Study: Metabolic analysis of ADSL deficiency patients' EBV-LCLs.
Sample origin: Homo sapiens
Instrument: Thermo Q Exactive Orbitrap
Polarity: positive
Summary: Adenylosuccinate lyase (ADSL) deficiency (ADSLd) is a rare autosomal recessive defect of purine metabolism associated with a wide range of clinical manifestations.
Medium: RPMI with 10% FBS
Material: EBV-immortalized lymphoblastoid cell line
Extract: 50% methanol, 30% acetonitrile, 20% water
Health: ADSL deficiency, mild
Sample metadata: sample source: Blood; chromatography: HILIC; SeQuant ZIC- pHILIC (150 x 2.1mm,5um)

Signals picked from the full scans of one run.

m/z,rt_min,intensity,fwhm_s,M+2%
234.918,8.58,3.8e5,110,-
226.069,8.58,1.4e5,77,-
362.023,8.58,9.2e4,46,-
237.123,8.58,7.4e4,14,-
98.984,8.61,2.4e5,5,-
180.087,8.61,1.3e5,22,-
358.050,8.61,1.2e5,51,-
264.159,8.61,1.0e5,63,-
344.091,8.61,8.7e4,15,-
409.372,8.61,7.2e4,11,-
206.114,8.63,2.5e5,18,-
270.181,8.63,1.9e5,98,-
117.066,8.63,1.7e5,30,-
171.121,8.63,8.6e4,20,-
240.108,8.69,2.3e5,15,-
296.052,8.69,1.4e5,53,-
141.139,8.69,9.8e4,25,-
212.080,8.69,9.5e4,19,-
126.055,8.71,3.8e5,87,-
168.946,8.71,3.6e5,111,-
279.159,8.71,3.3e5,174,-
90.055,8.71,2.7e5,15,-
190.050,8.71,1.1e5,87,-
196.097,8.71,9.5e4,77,-
318.900,8.71,9.2e4,51,-
185.056,8.71,8.9e4,13,-
107.060,8.71,8.6e4,62,-
190.957,8.71,8.6e4,73,-
199.180,8.71,8.2e4,52,-
267.159,8.71,7.3e4,28,-
296.918,8.73,1.1e5,52,-
245.063,8.73,1.0e5,13,-
171.107,8.73,9.2e4,13,-
118.082,8.73,8.4e4,82,-
224.186,8.73,8.1e4,20,-
262.144,8.75,8.9e4,68,-
348.029,8.75,8.5e4,16,-
188.958,8.75,8.3e4,37,-
263.074,8.77,1.8e5,23,-
139.050,8.77,1.8e5,27,-
